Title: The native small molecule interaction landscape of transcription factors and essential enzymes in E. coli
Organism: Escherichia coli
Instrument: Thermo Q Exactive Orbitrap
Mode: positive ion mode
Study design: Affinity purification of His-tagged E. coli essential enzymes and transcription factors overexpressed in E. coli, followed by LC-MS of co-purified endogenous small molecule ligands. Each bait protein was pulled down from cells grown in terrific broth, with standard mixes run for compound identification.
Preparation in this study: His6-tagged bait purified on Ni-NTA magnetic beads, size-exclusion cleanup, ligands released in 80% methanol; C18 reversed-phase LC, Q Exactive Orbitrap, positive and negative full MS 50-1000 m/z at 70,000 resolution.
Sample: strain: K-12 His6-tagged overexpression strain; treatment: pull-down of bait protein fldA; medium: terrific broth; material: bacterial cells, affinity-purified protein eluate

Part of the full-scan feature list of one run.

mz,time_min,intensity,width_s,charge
1118.701,1.08,3.9e5,9,-
771.942,1.08,3.7e5,14,-
193.952,1.08,3.5e5,9,-
462.876,1.08,3.5e5,8,-
1370.646,1.08,3.4e5,8,-
603.978,1.08,3.4e5,16,-
709.943,1.08,3.1e5,12,-
470.869,1.08,3.1e5,11,-
233.944,1.08,3.0e5,8,-
420.019,1.08,2.7e5,9,-
438.879,1.08,2.6e5,6,-
528.848,1.08,2.5e5,6,-
290.883,1.08,2.4e5,15,-
157.083,1.08,2.3e5,8,-
616.851,1.08,2.1e5,8,-
775.888,1.08,1.8e5,13,-
1312.593,1.08,1.8e5,6,-
660.815,1.08,1.7e5,9,-
372.907,1.08,1.7e5,7,-
700.832,1.08,1.7e5,5,-
565.977,1.08,1.3e5,6,-
274.909,1.10,8.2e7,14,1
340.881,1.10,4.6e7,12,1
168.945,1.10,3.6e7,19,1
380.873,1.10,2.7e7,12,1
446.845,1.10,2.0e7,12,1
318.899,1.10,1.6e7,15,1
486.838,1.10,1.1e7,9,1
552.809,1.10,1.0e7,9,1
296.917,1.10,7.3e6,15,1
486.864,1.10,7.1e6,12,-
530.827,1.10,4.8e6,10,1
658.773,1.10,4.8e6,9,1
636.791,1.10,4.5e6,9,1
380.899,1.10,4.5e6,14,1
654.828,1.10,4.3e6,9,1
252.927,1.10,4.3e6,14,1
592.801,1.10,4.2e6,9,1
420.866,1.10,3.6e6,9,-
186.109,1.10,3.4e6,28,-
698.791,1.10,3.3e6,9,1
354.894,1.10,2.7e6,12,-
720.773,1.10,2.5e6,8,1
408.868,1.10,2.5e6,8,1
358.891,1.10,2.2e6,12,-
764.736,1.10,2.1e6,9,1
782.774,1.10,2.0e6,9,-
738.810,1.10,2.0e6,10,1
804.756,1.10,1.9e6,9,-
906.774,1.10,1.8e6,9,1
954.682,1.10,1.8e6,8,1
212.935,1.10,1.7e6,14,-
826.737,1.10,1.4e6,8,1
610.864,1.10,1.3e6,13,1
990.756,1.10,1.3e6,9,1
1074.738,1.10,1.2e6,8,1
932.701,1.10,1.2e6,8,-
448.862,1.10,1.2e6,10,-
928.755,1.10,1.2e6,9,-
742.755,1.10,1.2e6,9,1
1158.721,1.10,1.1e6,9,1
760.792,1.10,1.0e6,12,1
1242.703,1.10,1.0e6,9,1
976.663,1.10,9.2e5,8,-
950.737,1.10,8.6e5,8,-
1096.721,1.10,8.2e5,8,-
1012.738,1.10,7.4e5,9,-
1180.703,1.10,7.4e5,8,1
910.721,1.10,7.0e5,7,-
844.773,1.10,6.8e5,9,-
442.900,1.10,6.8e5,14,-
316.920,1.10,6.7e5,12,-
870.699,1.10,6.4e5,8,-
1264.684,1.10,6.4e5,9,-
398.884,1.10,6.3e5,12,-
866.725,1.10,6.3e5,9,-
526.830,1.10,6.0e5,10,-
1326.685,1.10,6.0e5,9,1
1016.656,1.10,5.7e5,9,-
1140.684,1.10,5.4e5,7,-
356.912,1.10,5.0e5,9,-
1348.667,1.10,5.0e5,7,-
1082.627,1.10,4.8e5,9,-
1286.665,1.10,4.8e5,7,-
1410.667,1.10,4.8e5,7,1
665.979,1.10,4.6e5,15,-
1188.591,1.10,4.3e5,9,-
1228.589,1.10,4.2e5,7,-
1224.665,1.10,4.0e5,6,-
848.718,1.10,3.8e5,10,-
972.719,1.10,3.4e5,9,-
862.809,1.10,3.4e5,12,-
1114.757,1.10,3.3e5,10,-
1078.684,1.10,3.2e5,10,-
576.833,1.10,3.2e5,9,-
554.850,1.10,3.1e5,7,-
638.833,1.10,3.0e5,7,-
1294.554,1.10,2.9e5,8,-
994.701,1.10,2.9e5,7,-
1400.520,1.10,2.8e5,9,-
1184.648,1.10,2.8e5,9,-
1432.645,1.10,2.7e5,7,-
793.924,1.10,2.7e5,10,-
1250.591,1.10,2.6e5,7,-
822.741,1.10,2.5e5,3,-
1494.643,1.10,2.5e5,6,-
1001.906,1.10,2.4e5,12,-
488.868,1.10,2.3e5,12,-
1206.628,1.10,2.2e5,7,-
1308.647,1.10,2.1e5,10,-
844.722,1.10,1.9e5,9,-
568.841,1.10,1.9e5,6,-
371.046,1.10,1.9e5,8,-
837.887,1.10,1.8e5,12,-
238.245,1.10,1.7e5,8,-
939.906,1.10,1.7e5,13,-
551.837,1.10,1.7e5,8,-
400.902,1.10,1.6e5,6,-
1268.632,1.10,1.6e5,8,-
144.138,1.10,1.5e5,16,-
122.057,1.10,1.5e5,8,-
382.889,1.10,1.4e5,16,-
413.265,1.10,1.3e5,6,-
704.778,1.10,1.3e5,5,-
806.796,1.10,1.3e5,5,-
128.953,1.12,2.1e8,20,1
234.917,1.12,8.3e7,16,1
402.881,1.12,1.3e7,13,1
424.863,1.12,1.1e7,12,1
208.938,1.12,7.3e6,16,-
314.902,1.12,6.2e6,14,1
570.846,1.12,6.0e6,12,1
508.846,1.12,5.5e6,10,1
464.882,1.12,4.9e6,14,1
548.864,1.12,4.7e6,13,1
592.827,1.12,4.5e6,10,1
526.882,1.12,4.3e6,13,1
632.846,1.12,4.0e6,12,1
676.810,1.12,3.9e6,9,1
614.809,1.12,3.7e6,10,1
716.828,1.12,3.2e6,12,1
800.810,1.12,2.4e6,9,1
884.792,1.12,1.9e6,10,1
1052.756,1.12,1.8e6,8,1
694.846,1.12,1.7e6,12,1
1136.738,1.12,1.7e6,9,1
822.791,1.12,1.7e6,9,-
968.774,1.12,1.5e6,9,1
698.765,1.12,1.4e6,9,1
432.017,1.12,1.3e6,22,-
1220.721,1.12,9.7e5,9,1
778.828,1.12,9.6e5,12,1
358.917,1.12,9.1e5,21,-
1030.774,1.12,7.0e5,9,-
1034.720,1.12,6.0e5,8,-
1100.665,1.12,5.5e5,8,-
1056.701,1.12,5.2e5,9,-
1304.703,1.12,5.1e5,10,-
386.886,1.12,5.1e5,11,-
946.792,1.12,4.5e5,10,-
1202.684,1.12,4.3e5,9,-
749.961,1.12,3.8e5,18,-
118.087,1.12,3.5e5,21,-
1144.628,1.12,3.4e5,8,-
248.930,1.12,3.2e5,18,-
1246.648,1.12,3.1e5,7,-
888.707,1.12,3.1e5,7,-
1060.648,1.12,3.0e5,9,-
164.143,1.12,2.8e5,14,-
866.761,1.12,2.6e5,8,-
1162.664,1.12,2.6e5,8,-
753.905,1.12,2.6e5,12,-
833.942,1.12,2.5e5,15,-
532.869,1.12,2.3e5,13,-
647.942,1.12,2.3e5,16,-
1038.666,1.12,2.2e5,9,-
235.139,1.12,2.1e5,14,-
1392.628,1.12,2.1e5,10,-
178.158,1.12,1.9e5,13,-
1169.869,1.12,1.6e5,12,-
196.940,1.12,1.6e5,18,-
1330.629,1.12,1.6e5,8,-
1107.870,1.12,1.5e5,10,-
242.284,1.12,1.5e5,14,-
142.966,1.12,1.5e5,16,-
136.112,1.14,1.9e6,20,1
150.127,1.14,1.6e6,15,1
1388.682,1.14,2.3e5,8,-
855.924,1.14,2.1e5,12,-
889.744,1.14,2.0e5,8,-
722.814,1.14,1.2e5,9,-
125.113,1.16,4.0e5,23,-
487.867,1.16,3.6e5,15,-
118.089,1.16,3.5e5,20,-
1122.619,1.16,3.4e5,7,-
190.953,1.16,2.3e5,14,-
118.158,1.16,2.3e5,8,-
250.891,1.16,1.9e5,19,-
805.759,1.16,1.8e5,8,-
532.831,1.16,1.5e5,14,-
